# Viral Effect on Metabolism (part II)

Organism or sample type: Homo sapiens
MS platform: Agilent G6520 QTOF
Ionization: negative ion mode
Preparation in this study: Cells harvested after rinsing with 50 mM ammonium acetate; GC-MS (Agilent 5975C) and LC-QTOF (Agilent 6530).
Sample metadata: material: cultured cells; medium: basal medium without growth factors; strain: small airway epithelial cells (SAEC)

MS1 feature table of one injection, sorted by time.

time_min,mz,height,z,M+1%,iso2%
2.33,397.130,1.8e3,-,-,-
2.33,170.003,1.8e3,-,-,-
2.33,285.204,1.8e3,-,-,-
2.33,143.038,1.7e3,-,-,-
2.33,145.042,1.5e3,-,-,-
2.33,405.100,1.3e3,-,-,-
2.33,840.003,1.2e3,-,-,-
2.35,279.233,1.8e3,-,-,-
2.35,727.993,1.8e3,-,-,-
2.35,176.928,1.3e3,-,-,-
2.35,138.020,1.3e3,-,-,-
2.35,706.997,1.3e3,-,-,-
2.35,257.060,1.2e3,-,-,-
2.36,345.011,1.8e3,-,-,-
2.36,257.237,1.7e3,-,-,-
2.36,1015.985,1.5e3,1,61,-
2.36,866.006,1.5e3,-,-,-
2.36,383.123,1.4e3,-,-,-
2.36,213.185,1.4e3,-,-,-
2.36,98.952,1.3e3,-,-,-
2.36,896.017,1.2e3,-,-,-
2.36,840.011,1.1e3,-,-,-
2.38,867.002,2.5e3,-,-,-
2.38,127.004,1.5e3,-,-,-
2.38,203.053,1.5e3,-,-,-
2.38,131.032,1.3e3,-,-,-
2.38,412.107,1.2e3,-,-,-
2.38,1031.981,1.1e3,1,67,-
2.40,167.045,2.2e3,-,-,-
2.40,369.103,2.0e3,-,-,-
2.40,353.096,1.7e3,-,-,-
2.40,395.099,1.3e3,-,-,-
2.40,228.202,1.1e3,-,-,-
2.41,393.096,2.5e3,-,-,-
2.41,337.234,2.2e3,-,-,-
2.41,212.072,1.4e3,-,-,-
2.43,591.331,1.3e3,-,-,-
2.45,241.073,2.3e3,-,-,-
2.45,275.220,1.7e3,-,-,-
2.45,254.076,1.4e3,-,-,-
2.48,191.051,1.5e3,-,-,-
2.50,409.091,2.1e3,-,-,-
2.50,315.251,1.2e3,-,-,-
2.51,380.978,1.6e3,-,-,-
2.51,132.937,1.4e3,-,-,-
2.51,215.043,1.1e3,-,-,-
2.55,265.025,1.2e3,-,-,-
2.58,183.005,1.1e3,-,-,-
2.60,192.071,1.6e3,-,-,-
2.60,132.014,1.6e3,-,-,-
2.60,580.963,1.4e3,-,-,-
2.61,126.030,1.4e3,-,-,-
2.65,287.050,2.5e3,-,-,-
2.65,307.014,1.6e3,-,-,-
2.65,265.031,1.5e3,-,-,-
2.65,117.002,1.3e3,-,-,-
2.66,256.093,2.0e3,-,-,-
2.68,287.096,2.1e3,-,-,-
2.68,480.969,1.9e3,-,-,-
2.70,263.047,2.5e3,-,-,-
2.70,191.055,1.7e3,-,-,-
2.70,210.916,1.4e3,-,-,-
2.70,530.965,1.4e3,-,-,-
2.70,289.065,1.4e3,-,-,-
2.70,435.151,1.3e3,-,-,-
2.73,156.948,1.5e3,-,-,-
2.75,313.038,2.1e3,-,-,-
2.75,365.261,1.4e3,-,-,-
2.75,125.012,1.1e3,-,-,-
2.76,494.969,2.3e3,-,-,-
2.76,291.099,2.0e3,-,-,-
2.78,844.946,2.4e3,1,19,-
2.78,262.074,2.4e3,-,-,-
2.78,289.070,1.4e3,-,-,-
2.80,430.974,2.2e3,-,-,-
2.80,197.061,1.2e3,-,-,-
2.81,443.137,1.6e3,-,-,-
2.81,383.119,1.6e3,-,-,-
2.81,305.034,1.1e3,-,-,-
2.83,192.902,1.1e3,-,-,-
2.85,444.972,2.2e3,-,-,-
2.85,391.015,1.8e3,-,-,-
2.85,307.021,1.5e3,-,-,-
2.85,263.100,1.3e3,-,-,-
2.85,339.202,1.1e3,-,-,-
2.86,144.991,1.1e3,-,-,-
2.90,233.001,1.8e3,-,-,-
2.90,416.268,1.4e3,-,-,-
2.91,419.242,1.1e3,-,-,-
2.93,339.195,1.3e3,-,-,-
2.96,394.975,2.4e3,-,-,-
2.98,344.989,1.9e3,-,-,-
2.98,297.149,1.1e3,-,-,-
3.00,291.102,2.2e3,-,-,-
3.00,263.102,1.5e3,-,-,-
3.00,327.016,1.2e3,-,-,-
3.01,325.023,2.3e3,-,-,-
3.01,174.960,1.3e3,-,-,-
3.03,287.101,1.9e3,-,-,-
3.03,287.048,1.4e3,-,-,-
3.03,430.124,1.3e3,-,-,-
3.05,369.103,1.2e3,-,-,-
3.06,345.085,1.4e3,-,-,-
3.06,125.011,1.3e3,-,-,-
3.08,267.145,2.2e3,-,-,-
3.10,432.262,1.5e3,-,-,-
3.10,210.915,1.2e3,-,-,-
3.11,341.027,1.4e3,-,-,-
3.11,416.265,1.2e3,-,-,-
3.15,327.018,1.2e3,-,-,-
3.16,271.029,2.5e3,-,-,-
3.16,391.014,1.5e3,-,-,-
3.18,395.247,2.5e3,-,-,-
3.18,439.272,1.8e3,-,-,-
3.18,483.294,1.2e3,-,-,-
3.21,335.221,1.5e3,-,-,-
3.21,191.053,1.4e3,-,-,-
3.21,422.227,1.4e3,-,-,-
3.21,469.279,1.3e3,-,-,-
3.21,312.987,1.2e3,-,-,-
3.23,494.969,2.1e3,-,-,-
3.23,71.014,1.4e3,-,-,-
3.25,425.259,1.6e3,-,-,-
3.25,244.985,1.3e3,-,-,-
3.26,381.230,2.3e3,-,-,-
3.28,121.030,2.3e3,-,-,-
3.28,194.986,1.8e3,-,-,-
3.28,411.240,1.4e3,-,-,-
3.28,285.259,1.3e3,-,-,-
3.28,419.240,1.3e3,-,-,-
3.28,341.025,1.2e3,-,-,-
3.30,196.997,1.5e3,-,-,-
3.30,261.122,1.2e3,-,-,-
3.31,367.216,1.8e3,-,-,-
3.31,210.071,1.8e3,-,-,-
3.31,391.017,1.6e3,-,-,-
3.31,318.148,1.6e3,-,-,-
3.31,530.966,1.2e3,-,-,-
3.31,322.210,1.2e3,-,-,-
3.33,235.047,1.9e3,-,-,-
3.35,444.972,2.1e3,-,-,-
3.35,323.193,2.0e3,-,-,-
3.35,414.255,1.1e3,-,-,-
3.36,464.269,1.7e3,-,-,-
3.36,353.193,1.7e3,-,-,-
3.36,149.045,1.2e3,-,-,-
3.36,234.053,1.2e3,-,-,-
3.36,461.291,1.2e3,-,-,-
3.38,325.024,2.0e3,-,-,-
3.38,503.257,1.8e3,-,-,-
3.38,430.127,1.7e3,-,-,-
3.38,365.255,1.6e3,-,-,-
3.38,165.023,1.6e3,-,-,-
3.38,132.013,1.4e3,-,-,-
3.40,881.023,1.5e3,-,-,-
3.40,131.031,1.2e3,-,-,-
3.40,280.990,1.2e3,-,-,-
3.40,125.011,1.1e3,-,-,-
3.41,309.177,2.2e3,-,-,-
3.41,388.815,1.3e3,-,-,-
3.43,279.161,2.5e3,-,-,-
3.43,351.215,1.3e3,-,-,-
3.43,263.101,1.2e3,-,-,-
3.45,394.975,2.4e3,-,-,-
3.45,443.134,2.2e3,-,-,-
3.46,391.083,1.1e3,-,-,-
3.46,354.850,1.1e3,-,-,-
3.50,432.261,1.4e3,-,-,-
3.50,171.103,1.3e3,-,-,-
3.50,327.014,1.2e3,-,-,-
3.50,289.121,1.1e3,-,-,-
3.51,365.260,1.5e3,-,-,-
3.51,653.303,1.1e3,-,-,-
3.53,221.029,2.1e3,-,-,-
3.53,321.207,1.8e3,-,-,-
3.56,400.204,1.2e3,-,-,-
3.58,367.358,2.1e3,-,-,-
3.58,250.144,2.0e3,-,-,-
3.60,254.075,1.3e3,-,-,-
3.60,258.922,1.2e3,-,-,-
3.60,143.031,1.1e3,-,-,-
3.61,287.098,2.0e3,-,-,-
3.63,113.025,1.2e3,-,-,-
3.65,344.988,1.6e3,-,-,-
3.65,352.094,1.2e3,-,-,-
3.66,285.261,1.1e3,-,-,-
3.68,432.267,1.9e3,-,-,-
3.68,327.018,1.3e3,-,-,-
3.73,419.244,1.3e3,-,-,-
3.73,210.917,1.2e3,-,-,-
3.75,339.326,1.8e3,-,-,-
3.76,257.048,1.7e3,-,-,-
3.80,173.031,1.9e3,-,-,-
3.80,307.018,1.6e3,-,-,-
3.80,254.075,1.5e3,-,-,-
3.80,461.289,1.2e3,-,-,-
3.80,261.126,1.1e3,-,-,-
3.81,135.971,1.5e3,-,-,-
3.83,297.152,2.4e3,-,-,-
3.85,352.858,1.2e3,-,-,-
